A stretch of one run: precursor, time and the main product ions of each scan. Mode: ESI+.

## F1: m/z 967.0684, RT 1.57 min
strong (>30%): 922.012
medium (5-30%): 922.996 922.169 183.096 693.028 159.061 925.036 237.124 185.067 920.109 742.631 268.104 736.684 921.544 740.801 852.712 674.643 568.689

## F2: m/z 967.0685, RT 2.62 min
strong (>30%): 922.008
medium (5-30%): 923.013 754.787 852.490 922.352 169.081 622.251 830.016 198.132 203.144 791.379 924.034 921.635 688.926 789.965 923.082 923.971 518.780

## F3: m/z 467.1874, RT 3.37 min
strong (>30%): 467.187
medium (5-30%): 418.483 129.101 195.108 253.144 312.904 225.032 251.089 426.877 136.124 305.143 324.960 322.246 217.003 232.973 395.028 366.184 413.767

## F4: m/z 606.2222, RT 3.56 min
strong (>30%): 606.221 397.030 454.028 135.001 174.009 312.303 457.980 351.138 373.075 119.092 301.177 369.127 267.176 414.997 282.853 330.913 265.143 229.103

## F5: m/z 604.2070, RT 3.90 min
strong (>30%): 441.148 604.208 149.062 293.138
medium (5-30%): 133.029 600.678 339.107 440.144 343.035 459.147 281.207 457.117 203.070 167.099 343.219 395.222 89.062 164.925

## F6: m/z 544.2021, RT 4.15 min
strong (>30%): 181.050
medium (5-30%): 182.053 199.064 185.079 343.103 325.085 275.087 337.102 541.189 155.070 221.066 123.013 253.068 161.115 151.071 262.988 349.207 153.056

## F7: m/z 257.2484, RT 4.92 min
strong (>30%): 105.034
medium (5-30%): 106.037 112.994 118.075 159.030 118.921 160.088 171.033 164.079 136.937 163.073 217.071 77.037 80.889 136.087 194.941 105.885 119.911

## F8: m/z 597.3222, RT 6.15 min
strong (>30%): 597.323
medium (5-30%): 409.217 595.355 387.238 211.093 227.124 348.869 317.134 519.332 135.089 325.149 553.204 406.737 137.065 211.062 300.191 233.064 285.117

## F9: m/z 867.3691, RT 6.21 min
strong (>30%): 453.167
medium (5-30%): 454.170 455.167

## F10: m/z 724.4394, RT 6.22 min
strong (>30%): 437.193 438.193
medium (5-30%): 453.167 215.162 437.256 368.299 588.103 307.147 187.112 720.219 505.255 184.075 507.098 296.148 497.125 537.017 316.049 439.204

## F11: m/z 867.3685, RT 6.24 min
strong (>30%): 453.167 454.173
medium (5-30%): 437.195 456.164 453.253 243.059 455.166 177.064 702.974 395.463 457.164 715.845 156.044 208.141 478.292 622.737 295.225 392.913

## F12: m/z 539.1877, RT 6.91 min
strong (>30%): 539.191
medium (5-30%): 347.111 225.130 179.070 153.093 151.078 307.994 309.164 329.191 127.114 206.989 295.190 271.145 143.104 171.100 312.985 307.227 314.834

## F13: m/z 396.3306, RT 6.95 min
strong (>30%): 379.311
medium (5-30%): 296.293 380.317 107.054 133.102 135.082 154.056 179.016 231.090 127.056 357.147 210.078 237.301 240.892 133.082 345.251 89.062 239.145

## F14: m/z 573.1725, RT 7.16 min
strong (>30%): 573.172
medium (5-30%): 327.178 381.096 121.064 343.219 133.054 122.072 165.092 233.081 301.132 253.166 267.170 365.192 343.057 221.042 123.117 571.321 234.980

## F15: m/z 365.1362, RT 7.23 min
strong (>30%): 365.135
medium (5-30%): 105.036 243.098 197.020 204.918 139.080 136.063 207.032 311.187 153.130 171.012 196.970 142.944 153.972 224.782 263.217 127.005 186.908

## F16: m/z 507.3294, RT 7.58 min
strong (>30%): 507.329
medium (5-30%): 155.065 243.134 184.071 205.115 265.218 233.082 504.305 459.029 289.164 384.122 140.922 411.273 171.070 186.912 187.101 291.240 504.359

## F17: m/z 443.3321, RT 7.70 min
strong (>30%): 443.334
medium (5-30%): 346.209 186.083 142.948 140.074 121.103 149.132 309.930 338.306 339.213 192.099 253.128 375.251 201.016 95.089 206.104 373.225 409.351

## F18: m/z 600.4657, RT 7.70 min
strong (>30%): 149.064 301.140 479.163 381.096 243.999 302.144 139.109 163.151 195.183 164.935 323.145 111.113 284.269 300.140 296.956 365.112 265.250 323.266

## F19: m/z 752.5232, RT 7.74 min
strong (>30%): 752.527
medium (5-30%): 489.289 333.091 401.208 655.451 105.077 227.020 113.058 149.067 355.300 521.247 301.141 389.442 133.087 377.268 196.129 473.284 294.000

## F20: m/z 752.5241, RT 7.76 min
strong (>30%): 752.526 709.373
medium (5-30%): 455.089 426.828 380.906 468.656 178.098 453.136 248.996 463.228 471.263 86.097 244.127 748.456 749.555 383.121 691.376 361.241

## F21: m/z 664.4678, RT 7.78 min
strong (>30%): 664.463
medium (5-30%): 321.245 184.071 319.219 366.292 595.336 364.251 351.242 517.902 156.148 367.287 177.051 223.092 345.239 321.283 347.201 379.336 323.253

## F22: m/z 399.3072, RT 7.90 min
strong (>30%): 399.308
medium (5-30%): 91.054 205.212 113.030 397.243 136.119 179.147 294.235 142.949 105.073 119.979 263.195 202.974 301.153 251.165 336.134 134.111 296.298

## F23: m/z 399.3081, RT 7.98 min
strong (>30%): 399.308
medium (5-30%): 296.297 85.101 164.927 151.076 239.091 105.073 163.149 175.165 250.130 204.182 313.105 397.129 127.077 144.991 247.218 243.106 107.089

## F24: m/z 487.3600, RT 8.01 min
strong (>30%): 487.359
medium (5-30%): 462.270 177.115 223.119 111.118 259.157 483.169 105.071 201.157 139.010 343.215 169.958 205.192 485.339 132.095 419.178 171.018 151.085

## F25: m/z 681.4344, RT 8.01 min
strong (>30%): 681.432
medium (5-30%): 184.079 311.187 355.274 445.226 679.460 253.236 344.229 125.001 159.110 177.112 337.115 151.110 197.132 163.064 293.172 352.219 312.785

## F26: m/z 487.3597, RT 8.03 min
strong (>30%): 487.360
medium (5-30%): 253.122 239.112 439.287 427.238 323.099 197.137 171.014 123.035 321.258 256.262 281.174 111.048 405.275 209.105 97.063 303.285 412.288

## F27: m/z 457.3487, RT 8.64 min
strong (>30%): 457.349
medium (5-30%): 260.076 91.035 124.941 359.135 159.000 313.284 320.214 119.085 271.148 272.098 295.054 255.134 413.225 393.275 125.099 142.948 109.106

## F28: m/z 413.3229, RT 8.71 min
strong (>30%): 413.320
medium (5-30%): 109.100 186.921 355.180 161.102 177.136 179.117 118.083 95.085 137.134 139.036 219.211 301.132 313.027 411.471 94.070 219.181 107.050

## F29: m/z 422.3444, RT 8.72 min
strong (>30%): 171.139 360.297 320.271 331.307 97.065 363.289 225.078 211.088 156.096 223.095 386.239 227.748 153.132 152.152 307.255 325.278 140.074 172.139

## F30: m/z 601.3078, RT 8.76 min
strong (>30%): 601.304 315.095
medium (5-30%): 259.036 501.257 527.240 464.284 545.247 337.100 143.084 164.930 528.256 220.109 233.085 501.352 129.056 349.225 177.035 165.093

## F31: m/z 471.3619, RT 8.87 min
strong (>30%): 471.366
medium (5-30%): 313.273 360.176 171.072 147.076 320.307 307.126 451.329 268.083 153.127 469.318 95.081 107.097 468.285 227.217 468.509 124.085 123.040

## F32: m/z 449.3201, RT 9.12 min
strong (>30%): 449.318 447.342 447.308 389.346
medium (5-30%): 133.088 172.999 263.159 371.261 123.084 141.088 108.054 127.074 352.178 221.146 393.339 405.293 411.271 193.125

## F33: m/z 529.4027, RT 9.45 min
strong (>30%): 529.404 143.015
medium (5-30%): 347.291 115.023 164.932 253.103 190.057 144.033 91.056 511.359 171.101 249.184 437.331 264.273 274.152 137.055 161.026 63.997

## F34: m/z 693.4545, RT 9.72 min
strong (>30%): 693.454
medium (5-30%): 537.400 691.462 690.489 505.348 437.216 483.364 593.113 590.381 640.463 313.151 483.402 367.773 121.105 193.203 392.280 165.050 261.116

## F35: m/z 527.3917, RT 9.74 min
strong (>30%): 527.393
medium (5-30%): 525.421 271.136 293.242 125.026 251.168 525.277 266.713 487.339 525.549 244.973 383.304 463.395 495.845 189.160 341.117 211.768 525.317

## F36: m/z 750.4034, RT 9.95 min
strong (>30%): 709.378 710.372 711.385
medium (5-30%): 712.388 191.103 181.094 358.153 201.166 184.077 748.507 230.021 475.272 477.085 612.285 290.961 507.089 746.862 324.200

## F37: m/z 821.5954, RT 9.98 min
strong (>30%): 821.595
medium (5-30%): 537.398 243.022 399.243 96.928 156.183 496.939 737.534 371.211 342.340 186.123 481.184 510.339 111.084 321.197 493.334 537.791 819.510

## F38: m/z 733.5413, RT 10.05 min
strong (>30%): 733.545
medium (5-30%): 173.116 421.220 593.326 126.066 661.934 215.165 341.708 543.379 360.229 594.314 142.166 207.141 591.492 531.311 505.322 530.349 548.334

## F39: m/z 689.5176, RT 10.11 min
strong (>30%): 689.517
medium (5-30%): 284.189 163.003 321.251 686.416 483.380 118.090 255.118 358.150 620.414 135.085 305.171 217.082 604.407 258.821 303.950 415.921 467.352

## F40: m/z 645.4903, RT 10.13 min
strong (>30%): 645.491
medium (5-30%): 268.970 396.337 151.147 391.321 353.246 361.007 545.427 259.029 313.193 313.137 118.092 223.101 133.084 425.265 453.165 475.376 502.413

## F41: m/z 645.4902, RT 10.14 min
strong (>30%): 645.488
medium (5-30%): 137.060 575.388 277.169 433.297 162.998 315.198 273.143 191.141 642.421 643.574 241.136 415.244 211.097 602.483 333.166 417.085 159.038

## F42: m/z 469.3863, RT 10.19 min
strong (>30%): 469.384
medium (5-30%): 116.051 83.086 232.088 466.545 136.126 164.984 228.998 186.126 267.086 435.056 211.059 275.121 382.335 265.263 395.206 449.213 121.103

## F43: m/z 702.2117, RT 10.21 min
strong (>30%): 355.068 359.028 299.061 371.101 429.085 223.065 357.067
medium (5-30%): 356.068 285.008 372.099 360.026 225.046 341.022 281.051 446.116 227.041 300.061 297.084

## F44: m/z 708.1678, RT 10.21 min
strong (>30%): 708.167
medium (5-30%): 225.060 358.063 431.079 374.101 372.104 686.439 430.096 299.064 287.008 359.033 356.074 357.072 419.024 408.165 361.028 301.065 157.123

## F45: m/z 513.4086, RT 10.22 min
strong (>30%): 513.411
medium (5-30%): 511.380 343.142 137.132 399.251 149.132 114.127 381.340 191.182 92.093 209.073 241.157 123.042 469.379 161.128 333.272 349.222 261.080

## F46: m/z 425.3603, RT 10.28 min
strong (>30%): 425.360
medium (5-30%): 67.041 145.101 135.131 322.132 257.110 235.166 333.196 99.079 85.066 135.004 123.117 423.160 81.044 189.127 243.180 251.030 191.081

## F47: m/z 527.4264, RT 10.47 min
strong (>30%): 527.427
medium (5-30%): 469.367 97.104 333.170 466.231 123.113 446.335 187.114 206.869 341.152 203.147 284.815 449.440 215.121 335.267 297.062 469.288 199.020

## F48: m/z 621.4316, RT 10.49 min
strong (>30%): 621.431
medium (5-30%): 619.436 345.359 90.979 197.185 191.895 305.144 538.390 492.545 339.155 369.234 619.368 337.170 510.555 191.100 224.088 282.307 385.240

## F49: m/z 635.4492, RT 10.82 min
strong (>30%): 635.448
medium (5-30%): 633.474 237.112 190.098 429.194 158.958 557.523 184.883 269.962 593.354 181.081 182.964 189.001 283.044 297.120 206.892 242.279 373.163

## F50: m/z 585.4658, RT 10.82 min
strong (>30%): 585.471
medium (5-30%): 583.373 155.825 541.459 282.305 278.228 123.042 425.342 542.711 543.429 329.238 516.401 265.172 273.202 541.503 327.235 536.450 243.224

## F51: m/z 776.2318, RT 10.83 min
strong (>30%): 355.071 371.099 299.061 429.084 223.062 359.032 300.061 356.068
medium (5-30%): 431.085 445.114 503.098 373.086 287.005 297.084 281.052 286.007 302.064 372.098

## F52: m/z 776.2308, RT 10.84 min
strong (>30%): 371.098 355.070 359.026 357.070 299.064 356.071 223.061 285.011 429.091
medium (5-30%): 300.059 431.088 360.025 430.092 358.067 445.117 297.083 281.051 446.114

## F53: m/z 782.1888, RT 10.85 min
strong (>30%): 782.184
medium (5-30%): 301.058 357.064 223.066 149.045 356.069 299.056 355.067 361.022 224.064 360.039 431.081 285.010 391.319 303.012 374.095 596.365 284.920

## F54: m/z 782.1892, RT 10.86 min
strong (>30%): 782.193 373.102 357.070 203.129 430.087 355.069 431.098 360.039 371.104 124.087 87.045 285.012 356.065 496.323 621.375 223.060 301.062 231.090

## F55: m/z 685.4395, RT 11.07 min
strong (>30%): 685.436
medium (5-30%): 683.438 683.381 475.290 197.074 467.328 88.049 323.071 395.231 385.366 491.231 516.358 209.083 363.289 162.998 193.186 305.231 666.496

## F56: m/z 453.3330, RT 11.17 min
strong (>30%): 187.037 453.332
medium (5-30%): 237.109 177.133 189.126 263.121 231.117 68.034 209.120 130.104 285.148 396.978 395.242 195.105 202.858 83.090 209.077 193.153

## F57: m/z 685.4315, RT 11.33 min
strong (>30%): 685.431
medium (5-30%): 683.434 221.973 184.977 411.278 88.052 187.070 192.094 226.052 283.086 497.266 111.121 481.814 297.287 341.218 371.144 417.206 629.489

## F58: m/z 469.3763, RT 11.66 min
strong (>30%): 287.174
medium (5-30%): 469.381 213.018 97.063 467.343 283.127 116.055 245.120 431.422 135.112 323.138 105.034 105.075 351.189 138.904 178.010 179.109 467.404

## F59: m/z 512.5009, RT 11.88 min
strong (>30%): 469.377 256.262 287.174 512.499
medium (5-30%): 470.378 284.259 471.383 223.975 470.689 283.266 288.178 476.446 181.084 356.860 88.050 138.968 363.378 158.965

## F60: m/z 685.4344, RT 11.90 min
strong (>30%): 685.433
medium (5-30%): 310.866 683.627 683.393 357.087 56.921 534.405 681.850 371.143 268.847 154.969 416.969 598.286 251.128 445.266 133.086 297.131 592.378

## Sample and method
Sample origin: Mus musculus
Mass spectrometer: maXis
Run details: extract: ethanol-water (9:1); sex: female; health: healthy; method: extraction ethanol-water (9:1); C18 positive ESI; genotype: specific pathogen free
Dataset: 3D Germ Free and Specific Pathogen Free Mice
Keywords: mouse
